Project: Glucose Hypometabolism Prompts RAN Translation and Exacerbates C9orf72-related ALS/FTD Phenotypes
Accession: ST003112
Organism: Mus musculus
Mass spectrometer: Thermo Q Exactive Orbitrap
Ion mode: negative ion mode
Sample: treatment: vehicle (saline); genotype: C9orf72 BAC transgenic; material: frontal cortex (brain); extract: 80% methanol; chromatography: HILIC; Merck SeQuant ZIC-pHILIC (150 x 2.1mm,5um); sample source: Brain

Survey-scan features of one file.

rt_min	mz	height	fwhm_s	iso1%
10.75	232.924	1.4e5	13	-
10.75	285.986	9.4e4	7	-
10.75	181.038	8.7e4	7	-
10.75	297.073	7.8e4	7	-
10.75	278.999	7.7e4	10	-
10.75	182.012	7.6e4	7	-
10.75	227.084	6.8e4	10	-
10.75	379.082	5.8e4	8	-
10.75	279.997	4.9e4	9	-
10.75	479.236	4.8e4	6	-
10.75	698.078	4.8e4	6	-
10.75	246.020	4.8e4	8	-
10.75	183.963	4.6e4	5	-
10.75	303.997	3.9e4	6	-
10.75	289.908	3.9e4	6	-
10.75	159.056	3.0e4	8	-
10.75	284.974	2.9e4	11	-
10.75	217.071	2.5e4	15	-
10.75	183.035	2.5e4	6	-
10.77	168.836	2.6e5	7	-
10.77	131.082	2.2e5	8	-
10.77	210.065	2.0e5	7	-
10.77	275.092	1.8e5	7	-
10.77	140.012	1.5e5	8	-
10.77	72.009	1.4e5	10	-
10.77	244.023	1.1e5	10	-
10.77	330.918	1.1e5	8	-
10.77	161.994	9.6e4	8	-
10.77	314.881	9.2e4	8	-
10.77	312.885	8.7e4	8	-
10.77	171.066	7.7e4	46	-
10.77	277.088	7.7e4	7	-
10.77	310.882	7.2e4	8	-
10.77	212.062	7.0e4	7	-
10.77	217.063	6.7e4	6	-
10.77	346.991	6.7e4	10	-
10.77	142.009	5.7e4	6	-
10.77	240.112	5.4e4	8	-
10.77	197.808	5.0e4	10	-
10.77	312.908	4.9e4	5	-
10.77	313.880	4.7e4	7	-
10.77	336.898	4.3e4	17	-
10.77	332.059	3.6e4	10	-
10.77	149.034	3.2e4	25	-
10.77	291.027	2.0e4	20	-
10.79	390.981	2.5e5	11	12
10.79	92.928	1.9e5	11	-
10.79	71.014	1.7e5	27	-
10.79	372.970	1.6e5	30	-
10.79	94.925	1.5e5	12	-
10.79	246.057	1.3e5	12	-
10.79	307.114	1.2e5	10	-
10.79	318.076	1.2e5	7	-
10.79	136.863	1.1e5	20	-
10.79	259.093	1.0e5	10	-
10.79	174.829	9.2e4	10	-
10.79	389.985	8.1e4	11	-
10.79	228.981	7.5e4	10	-
10.79	250.093	7.0e4	10	-
10.79	127.003	5.3e4	14	-
10.79	408.991	4.7e4	7	-
10.79	371.974	4.6e4	33	-
10.79	311.883	4.5e4	8	-
10.79	332.915	4.4e4	7	-
10.79	149.024	4.0e4	43	-
10.79	248.054	3.8e4	12	-
10.79	215.033	3.7e4	10	-
10.79	228.902	3.6e4	7	-
10.79	323.091	3.5e4	10	-
10.79	194.955	2.9e4	10	-
10.79	212.987	2.7e4	7	-
10.79	180.991	2.6e4	7	-
10.81	134.894	1.9e5	13	-
10.81	586.177	1.6e5	7	-
10.81	243.027	1.0e5	10	-
10.81	169.834	1.0e5	12	-
10.81	152.996	7.2e4	14	-
10.81	192.958	5.9e4	17	-
10.81	269.013	5.6e4	8	-
10.81	214.996	4.9e4	14	-
10.81	419.988	4.0e4	10	-
10.81	444.108	4.0e4	12	-
10.81	132.946	3.8e4	14	-
10.81	89.002	3.5e4	29	-
10.81	131.957	3.4e4	7	-
10.81	134.025	2.7e4	31	-
10.83	94.990	2.5e5	12	-
10.83	294.993	2.4e5	12	-
10.83	520.020	2.0e5	7	-
10.83	148.033	1.8e5	31	-
10.83	561.111	1.4e5	8	-
10.83	313.004	1.0e5	16	-
10.83	378.104	9.6e4	10	-
10.83	83.014	8.3e4	23	-
10.83	245.006	8.2e4	12	-
10.83	133.014	8.2e4	82	-
10.83	157.050	8.0e4	40	-
10.83	136.891	7.6e4	13	-
10.83	88.988	6.6e4	33	-
10.83	372.051	5.1e4	13	-
